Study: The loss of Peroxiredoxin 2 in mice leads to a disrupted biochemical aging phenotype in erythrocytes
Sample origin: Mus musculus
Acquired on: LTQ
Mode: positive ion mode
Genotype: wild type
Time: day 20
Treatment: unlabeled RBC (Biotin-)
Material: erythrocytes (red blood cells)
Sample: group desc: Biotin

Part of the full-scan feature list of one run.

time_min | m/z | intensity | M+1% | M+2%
4.84 | 763.3 | 1.5e5 | 31 | -
4.84 | 631.0 | 1.4e5 | - | -
4.84 | 646.6 | 1.4e5 | 67 | -
4.84 | 562.6 | 1.4e5 | - | -
4.84 | 556.3 | 1.3e5 | - | -
4.84 | 635.0 | 1.1e5 | - | -
4.84 | 650.1 | 9.5e4 | - | -
4.84 | 636.4 | 8.5e4 | - | -
4.84 | 629.1 | 8.4e4 | - | -
4.85 | 652.3 | 3.5e5 | - | -
4.85 | 659.6 | 3.2e5 | 63 | -
4.85 | 653.0 | 1.9e5 | - | -
4.85 | 667.0 | 1.8e5 | - | -
4.85 | 787.9 | 1.8e5 | 64 | -
4.85 | 653.9 | 1.7e5 | 18 | -
4.85 | 568.9 | 1.4e5 | - | -
4.85 | 778.9 | 1.2e5 | - | -
4.85 | 580.5 | 1.1e5 | - | -
4.85 | 568.1 | 1.1e5 | - | -
4.85 | 780.9 | 1.1e5 | - | -
4.85 | 656.6 | 9.7e4 | - | -
4.85 | 797.6 | 8.9e4 | 59 | 27
4.85 | 662.2 | 8.3e4 | - | -
4.85 | 657.6 | 7.5e4 | - | -
4.86 | 668.0 | 1.9e5 | - | -
4.86 | 674.4 | 1.9e5 | - | -
4.86 | 681.6 | 1.5e5 | - | -
4.86 | 805.6 | 1.4e5 | 59 | -
4.86 | 683.3 | 1.3e5 | - | -
4.86 | 587.5 | 1.2e5 | - | -
4.86 | 796.7 | 1.1e5 | - | -
4.86 | 574.2 | 8.3e4 | - | -
4.86 | 814.4 | 8.3e4 | - | -
4.86 | 675.9 | 8.3e4 | - | -
4.86 | 682.5 | 1.4e5 | - | -
4.86 | 599.3 | 1.1e5 | - | -
4.86 | 697.2 | 1.0e5 | - | -
4.86 | 690.0 | 1.0e5 | - | -
4.86 | 696.3 | 9.0e4 | - | -
4.86 | 600.0 | 8.7e4 | - | -
